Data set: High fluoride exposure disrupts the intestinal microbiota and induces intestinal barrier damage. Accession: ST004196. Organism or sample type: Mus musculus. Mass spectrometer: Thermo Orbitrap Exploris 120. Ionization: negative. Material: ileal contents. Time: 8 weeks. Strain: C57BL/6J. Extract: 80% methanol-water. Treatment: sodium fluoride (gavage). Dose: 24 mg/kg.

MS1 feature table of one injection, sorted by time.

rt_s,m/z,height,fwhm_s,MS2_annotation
36,461.150,4.8e6,1,
36,278.042,4.3e6,1,
37,124.007,9.7e7,3,
37,298.114,4.4e7,1,
37,118.051,2.5e7,1,
37,181.071,2.0e7,2,
37,300.129,2.0e7,1,
37,271.003,1.9e7,2,
37,304.070,1.8e7,3,
37,225.061,1.7e7,2,
37,306.086,1.5e7,2,
37,325.124,1.4e7,1,
37,179.056,1.4e7,3,
37,540.160,5.9e6,2,
37,293.042,5.5e6,1,
37,227.077,4.4e6,2,
37,352.121,3.6e6,2,
37,146.046,4.1e7,2,C5H9NO4 [M-H]-
37,132.030,2.0e7,2,C4H7NO4 [M-H]-
37,401.129,4.6e6,2,
37,488.161,4.2e6,3,
37,790.228,2.7e7,3,
37,249.021,2.2e7,2,C4H13N2O6S2-
37,466.123,1.7e7,3,
37,480.138,1.1e7,3,
37,451.121,1.1e7,3,C15H28ClO13-
37,181.966,4.9e6,3,
37,915.242,4.8e6,2,
38,215.032,3.6e8,3,
38,217.048,1.4e8,3,
38,701.190,4.4e7,4,
38,391.100,3.3e7,3,
38,753.189,6.5e6,3,
38,193.035,5.3e6,4,
38,379.100,4.5e6,3,
38,195.051,5.4e7,3,C6H12O7 [M-H]-
38,628.175,4.4e7,4,
38,377.085,4.0e7,3,
38,686.134,4.2e6,4,
38,274.104,4.6e6,3,C10H16N3O6-
38,229.048,3.9e6,3,
39,165.040,4.5e6,3,C5H9O6-
39,267.072,1.3e7,3,C9H15O9-
39,289.069,1.1e7,3,
39,199.969,1.3e8,6,
39,160.842,6.9e6,16,
39,162.839,6.3e6,17,
39,256.059,1.1e7,3,
39,236.077,5.8e6,3,C8H14NO7-
39,347.074,4.8e6,3,
39,157.036,4.4e6,3,
40,539.137,1.5e8,3,
40,262.056,1.8e7,3,C9H12NO8-
40,704.137,1.3e7,3,
40,185.022,8.2e6,3,
40,191.056,4.1e6,2,C7H11O6-
40,766.224,4.1e6,2,
40,704.191,3.9e6,5,
40,597.096,6.9e6,3,
40,80.975,4.3e6,4,
41,197.808,7.3e7,7,
41,195.811,5.7e7,7,
41,199.805,3.4e7,7,
41,278.054,7.0e6,1,
41,105.019,4.1e6,2,C3H5O4-
41,227.103,4.0e6,1,
41,863.242,3.7e6,4,
41,209.066,8.3e6,3,C7H13O7-
41,110.975,4.9e6,2,
41,275.088,4.2e6,2,C10H15N2O7-
41,281.087,4.8e6,2,
41,149.045,4.2e6,2,
42,133.014,2.1e7,1,C4H5O5-
42,167.021,1.9e7,2,C5H3N4O3-
42,203.067,1.3e7,2,
42,243.062,1.1e7,2,
42,217.082,4.4e6,2,
42,279.038,1.6e7,2,
42,302.065,4.8e6,2,C10H13ClN5O4-
43,92.928,5.4e6,3,
43,110.975,3.6e6,1,
44,221.951,4.2e6,5,
45,110.975,4.4e6,3,
46,89.024,6.8e6,5,
47,124.007,1.0e7,1,
48,89.024,3.3e7,3,
48,269.087,3.6e6,4,C9H17O9-
49,399.045,9.1e6,10,
52,91.004,4.3e6,17,
55,549.166,2.4e7,3,
56,103.003,8.7e6,4,
56,711.219,1.0e7,2,
57,241.979,6.5e6,3,C5H8NO6S2-
57,111.020,4.4e6,2,C4H3N2O2-
57,89.024,2.3e8,2,C3H5O3-
57,167.021,3.8e7,2,C5H3N4O3-
57,335.049,1.7e7,1,C10H7N8O6-
57,333.093,1.5e7,2,C12H17N2O9-
57,243.062,1.4e7,2,
57,206.049,1.0e7,2,
57,291.017,8.6e6,2,C10H11O8S-
57,151.026,7.7e6,1,
57,290.088,7.0e6,2,C11H16NO8-
57,251.077,6.2e6,2,C9H15O8-
57,191.019,5.5e6,1,Citric acid; C6H8O7 [M-H]-
57,279.038,9.5e6,3,
57,372.104,8.5e6,2,
57,289.067,7.0e6,3,
57,128.035,3.4e7,2,
58,160.061,1.1e7,2,
59,266.089,7.1e6,2,C10H12N5O4-
59,188.056,5.2e6,2,N-acetyl-dl-glutamic acid; C7H11NO5 [M-H]-
60,180.066,4.1e7,2,
60,383.121,6.4e6,3,C18H20N2NaO6-
60,361.140,6.3e6,2,C18H21N2O6-
60,596.133,4.6e6,2,
62,282.084,5.2e6,2,
63,267.073,1.2e7,2,
63,219.077,4.5e6,3,C11H11N2O3-
63,263.043,2.8e7,2,C9H12ClN2O5-
63,273.072,2.6e7,2,
63,227.067,1.1e7,3,
64,290.062,6.6e6,2,
64,345.093,4.5e6,2,
64,117.019,3.8e7,3,C4H5O4-
65,266.089,8.7e7,2,C10H12N5O4-
65,533.185,1.2e7,2,C20H25N10O8-
65,302.065,8.0e6,3,
65,142.051,4.0e6,3,C6H8NO3-
65,397.147,8.4e6,2,
65,130.051,2.5e7,3,
66,518.174,5.5e6,2,
66,251.078,6.4e7,3,
66,259.129,4.9e6,3,C11H19N2O5-
67,287.055,5.3e6,3,
68,130.087,3.8e6,3,C6H12NO2-
68,276.017,8.1e6,5,
68,235.072,5.3e6,3,C11H11N2O4-
68,267.073,1.6e7,3,
69,96.960,6.1e6,34,
69,303.049,5.1e6,3,C10H12ClN4O5-
72,219.077,7.1e6,4,C11H11N2O3-
78,89.024,6.2e6,2,C3H5O3-
93,245.114,1.4e7,5,C10H17N2O5-
98,287.088,6.3e7,7,C11H15N2O7-
98,277.059,1.6e7,8,
98,241.082,2.5e7,7,C10H13N2O5-
98,277.086,8.4e6,6,
99,279.056,5.2e6,7,
99,89.024,5.6e6,4,
106,89.024,5.2e6,5,
106,277.059,1.3e7,5,
106,304.078,8.0e6,5,
108,164.071,6.0e6,6,C9H11NO2 [M-H]-
108,429.074,9.1e6,6,
110,310.001,5.5e6,11,
111,89.024,4.9e6,3,
114,89.024,4.7e6,2,
117,89.024,4.6e6,4,
121,309.108,8.9e6,8,Glutamyltyrosine; C14H18N2O6 [M-H]-
123,89.024,4.5e6,10,
136,89.024,4.2e6,15,C3H5O3-
136,218.103,9.4e6,7,C9H17NO5 [M-H]-
146,89.024,4.0e6,3,C3H5O3-
147,89.024,3.9e6,1,C3H5O3-
164,89.024,4.0e6,20,C3H5O3-
172,89.024,3.8e6,3,C3H5O3-
173,245.114,4.4e6,4,C10H17N2O5-
185,259.129,4.3e7,2,C11H19N2O5-
185,221.093,4.8e6,2,C11H13N2O3-
186,203.082,7.6e7,2,
186,407.171,5.0e7,2,C22H23N4O4-
187,323.134,1.3e7,2,C13H23O9-
188,198.032,1.3e7,2,C9H9ClNO2-
188,181.050,8.5e6,2,
189,368.098,4.6e6,2,C16H18NO9-
190,89.024,3.9e6,4,C3H5O3-
190,259.129,1.4e8,2,C11H19N2O5-
190,519.266,2.3e7,1,C22H39N4O10-
191,279.098,4.7e6,2,Asp-Phe; C13H16N2O5 [M-H]-
192,443.191,1.6e7,2,C21H31O10-
194,190.054,3.2e7,2,
195,89.024,3.8e6,1,C3H5O3-
197,563.161,5.8e6,2,C23H31O16-
197,388.171,4.2e6,2,C16H26N3O8-
197,89.024,3.8e6,3,C3H5O3-
197,293.113,7.3e7,2,
197,587.235,6.9e6,1,C28H35N4O10-
198,323.134,7.7e6,2,C13H23O9-
201,307.085,7.7e6,3,C12H19O7S-
201,206.045,4.8e7,2,
205,565.249,3.8e6,2,C25H41O14-
205,387.165,3.6e6,2,C18H27O9-
206,273.007,2.8e7,4,C10H9O7S-
206,332.124,1.2e7,2,
207,305.069,2.0e7,3,C12H17O7S-
207,563.140,1.0e7,3,Isoschaftoside; C26H28O14 [M-H]-
208,307.085,4.2e6,3,
210,212.002,5.1e6,5,C8H6NO4S-
210,415.160,4.2e6,2,
211,401.181,5.7e6,2,
211,381.075,4.1e6,3,C16H17N2O7S-
211,495.118,1.5e8,2,
211,348.086,2.0e7,2,
211,991.243,5.4e6,2,
212,89.024,3.8e6,40,C3H5O3-
212,461.108,2.1e7,2,
212,429.082,2.9e7,2,3;4;5-trihydroxy-6-(5-hydroxy-4-oxo-2-phenylchromen-7-yl)oxyoxane-2-carboxylic acid; C21H18O10 [M-H]-
213,459.092,3.6e6,2,C22H19O11-
214,366.118,3.7e6,2,C17H20NO8-
215,436.223,2.3e7,2,
215,482.229,4.2e6,2,
216,438.097,1.2e7,3,
216,291.065,6.6e6,3,C10H15N2O6S-
216,381.075,4.4e6,3,C16H17N2O7S-
218,190.051,1.2e7,2,
219,656.296,1.2e7,2,
219,514.284,4.9e6,3,
220,283.082,4.2e7,2,
222,253.050,6.6e7,2,
222,503.119,6.6e6,3,
222,457.113,1.5e7,2,
222,283.061,5.3e6,2,
224,575.270,9.8e6,2,
224,477.103,2.7e7,2,
224,512.268,1.5e7,3,
224,202.108,4.5e6,2,C9H16NO4-
225,445.077,3.0e7,2,
225,553.101,6.5e6,3,
225,187.007,4.9e6,3,
225,530.278,2.7e8,3,
225,677.301,1.8e7,3,
225,700.304,3.9e6,3,
226,217.108,4.3e6,2,C10H17O5-
227,692.305,3.8e6,2,
227,387.201,4.2e7,2,C19H31O8-
228,500.267,4.4e8,3,
228,503.266,4.8e6,3,
228,676.336,3.1e7,4,
228,91.004,6.3e6,181,
228,678.304,4.2e6,2,
229,514.283,1.6e8,3,
229,525.270,3.6e6,2,
230,236.092,4.8e6,2,N-lactoyl-phenylalanine; C12H15NO4 [M-H]-
230,596.275,1.5e7,2,
230,380.174,3.9e6,4,
231,512.267,1.9e8,3,
231,674.320,9.0e6,4,
231,417.118,4.1e7,3,C21H21O9-
231,333.007,7.0e7,4,C15H9O7S-
231,948.404,4.0e6,2,
232,530.278,7.1e8,4,
232,533.278,1.0e7,4,
232,646.325,4.0e6,3,
233,269.045,8.4e7,3,
233,473.108,1.7e7,3,C23H21O11-
233,363.017,6.7e6,4,C16H11O8S-
233,517.098,5.4e6,2,
233,519.114,5.8e6,3,
233,526.247,6.0e6,8,
234,660.341,4.9e7,3,
234,294.601,6.8e6,4,
234,385.186,5.7e6,2,C19H29O8-
234,498.252,3.9e7,3,
234,563.380,1.7e7,2,
234,698.306,4.1e6,2,
235,297.097,1.5e7,1,
235,296.616,5.4e6,6,
235,295.609,3.9e6,3,
236,528.263,4.5e7,11,
236,544.293,8.1e6,3,
236,291.090,5.3e6,4,C12H19O6S-
237,514.175,3.9e6,2,
238,558.309,3.7e6,2,
238,519.288,3.8e6,7,
239,510.252,3.9e7,8,
239,514.282,7.1e9,7,
239,128.569,5.4e6,6,
239,517.282,9.4e7,7,
239,484.274,5.9e6,4,
240,128.572,1.5e7,7,
240,128.823,4.0e6,5,
241,676.336,5.6e7,3,
241,514.589,9.3e6,3,
241,836.333,8.0e6,3,
241,483.235,5.3e6,6,C21H40O10P-
242,948.405,4.8e6,1,
242,526.246,4.2e6,2,
243,547.293,5.0e6,3,
243,321.043,4.7e7,7,C15H13O6S-
244,862.277,4.6e6,4,
244,513.321,7.5e6,5,
244,350.005,6.8e6,6,
244,512.267,4.0e9,5,
244,337.038,7.7e6,5,C15H13O7S-
245,834.319,4.1e6,3,
245,128.068,8.1e6,5,
245,513.206,3.8e6,4,
245,349.001,3.6e7,8,C15H9O8S-
246,351.053,8.7e6,6,C16H15O7S-
246,366.101,4.8e6,3,
247,501.287,6.3e6,3,
248,612.193,6.6e6,5,
249,253.050,1.9e7,2,
249,377.069,3.7e6,6,
250,295.608,1.6e7,6,
250,556.294,6.6e6,3,
250,469.280,1.4e7,2,
250,423.274,4.5e6,2,C24H39O6-
250,296.616,2.4e8,3,
250,297.615,1.7e7,3,
250,508.757,4.8e6,2,
250,544.257,3.9e6,3,C26H42NO9S-
251,473.257,1.1e7,2,
251,547.293,4.9e6,2,
251,544.293,9.1e6,2,
251,570.309,7.8e6,3,
251,598.213,5.4e6,2,
251,464.300,3.8e6,2,
251,494.257,2.6e7,3,
251,594.240,2.4e7,5,
251,501.288,2.1e7,3,
251,997.583,7.8e6,1,
251,660.341,3.9e6,2,
252,498.288,1.6e9,3,
252,531.299,3.7e6,4,
252,418.226,8.1e6,5,
252,409.188,6.6e6,4,C18H33O8S-
254,500.291,3.8e7,1,
254,484.273,4.8e6,9,
254,517.282,8.5e7,8,
254,128.572,1.4e7,7,
254,128.823,3.9e6,4,
255,514.282,6.1e9,8,
255,500.290,2.9e7,2,
255,938.566,6.3e6,2,
256,128.569,4.0e6,7,
257,514.591,5.3e6,2,
257,514.175,5.4e6,7,
257,407.174,3.7e6,13,C18H31O8S-
258,453.284,4.0e6,2,
259,977.576,1.1e7,3,
259,614.208,2.2e7,4,
259,598.213,4.3e6,2,
260,462.285,1.6e7,3,C26H40NO6-
260,297.615,1.4e7,14,
261,481.207,1.1e7,3,C24H33O10-
262,297.118,5.8e7,13,
262,295.608,8.2e6,10,
262,329.233,5.3e6,2,C18H33O5-
262,703.326,4.1e6,4,
263,496.273,1.7e8,4,
263,510.252,4.1e7,4,
263,649.358,7.9e6,4,C35H53O11-
263,327.217,5.9e6,3,
263,531.299,1.5e7,7,
263,554.315,8.6e6,4,
263,553.337,3.6e6,2,C30H49O9-
264,509.275,8.8e6,2,
264,494.311,5.2e6,3,
265,500.292,4.9e6,3,
265,469.280,4.1e7,3,
265,508.757,5.2e6,3,
266,570.342,1.9e7,3,
266,331.248,5.1e7,2,C18H35O5-
266,269.045,4.0e7,2,
267,453.285,3.0e7,3,
267,556.330,4.6e6,9,
267,407.279,1.5e7,3,
267,528.299,1.1e7,5,
267,467.264,6.5e6,2,C25H39O8-
267,500.760,3.8e6,3,
268,391.178,1.4e7,9,C18H31O7S-
268,529.283,1.2e7,5,
268,568.327,1.3e7,3,C33H46NO7-
269,461.736,5.4e6,3,
269,451.269,4.8e6,2,C25H39O7-
270,329.232,8.9e7,3,
270,197.807,4.8e6,10,
270,365.209,4.1e6,3,
270,195.810,4.0e6,9,
270,423.274,1.2e7,2,
271,464.301,7.2e7,2,
271,564.226,4.0e6,3,
274,647.342,2.4e7,2,
274,451.269,9.8e6,2,C25H39O7-
274,405.264,5.1e6,2,
275,287.222,3.7e7,2,
275,134.894,6.5e6,19,
275,500.759,1.1e7,3,
275,501.289,7.9e6,5,
275,695.509,4.2e6,2,
275,498.288,6.7e8,5,
275,906.575,3.4e7,3,
275,407.279,1.6e7,3,
275,598.213,9.4e6,5,
275,443.256,3.6e6,3,
275,525.216,3.6e6,3,
276,453.284,2.9e8,3,
276,815.566,7.5e7,2,C48H79O10-
